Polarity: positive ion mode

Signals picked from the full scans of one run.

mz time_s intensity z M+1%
810.590 636 9.3e4 1 71
198.940 636 7.3e4 - -
232.927 636 7.1e4 - -
344.873 636 6.8e4 - -
813.681 636 5.9e4 1 48
273.917 636 5.4e4 - -
474.832 636 4.4e4 - -
494.809 636 4.2e4 - -
112.977 636 2.9e4 - -
385.900 636 2.8e4 - -
835.656 636 2.6e4 - -
139.990 636 5.7e5 1 5
255.942 636 1.6e5 - -
98.962 636 1.2e5 1 3
410.762 636 5.9e4 2 49
165.989 636 5.9e4 - -
478.330 636 5.0e4 1 27
426.320 636 4.0e4 2 49
399.770 636 3.5e4 2 45
503.239 636 3.1e4 - -
398.761 636 2.7e4 2 42
413.785 636 2.6e4 2 44
143.981 636 2.4e4 - -
271.916 637 5.6e4 - -
230.889 637 5.3e4 - -
90.507 637 5.1e4 - -
247.891 637 4.7e4 - -
163.990 637 2.6e4 - -
137.987 637 7.6e4 1 18
96.962 637 5.2e4 - -
81.521 638 3.8e4 - -
89.508 638 5.0e4 - -
174.954 638 2.9e4 - -
241.884 638 2.6e4 - -
172.957 638 5.6e4 - -
131.930 638 3.0e4 - -
225.911 638 2.9e4 1 23
142.978 639 4.5e4 - -
169.977 639 3.8e4 - -
128.951 640 2.6e5 1 3
158.963 640 9.6e4 - -
219.899 641 3.3e4 1 5
112.956 642 2.9e4 - -
260.925 642 2.6e4 - -
167.013 642 2.3e4 - -
125.987 642 2.6e5 - -
97.992 642 7.7e4 - -
130.967 643 3.7e5 1 3
208.943 644 3.5e4 - -
154.989 653 8.1e4 - -
113.964 653 4.4e5 1 3
214.918 660 9.4e5 - -
84.959 660 8.2e5 - -
232.928 660 9.1e4 - -
298.043 660 7.6e4 - -
279.094 660 5.9e4 - -
316.053 660 2.9e4 - -
88.952 660 2.5e4 - -
141.960 660 3.1e5 - -
182.985 660 5.2e4 - -
236.070 675 2.7e4 - -
236.070 685 3.2e4 - -
214.918 690 9.7e5 - -
84.959 690 8.8e5 - -
344.877 690 1.8e5 - -
298.043 690 1.1e5 1 13
238.885 690 1.1e5 - -
232.928 690 9.3e4 - -
279.094 690 5.9e4 - -
316.053 690 3.8e4 - -
241.979 690 3.1e4 - -
236.070 705 3.6e4 - -
158.027 710 2.6e4 - -
236.073 711 3.7e4 1 11
236.070 715 3.5e4 - -
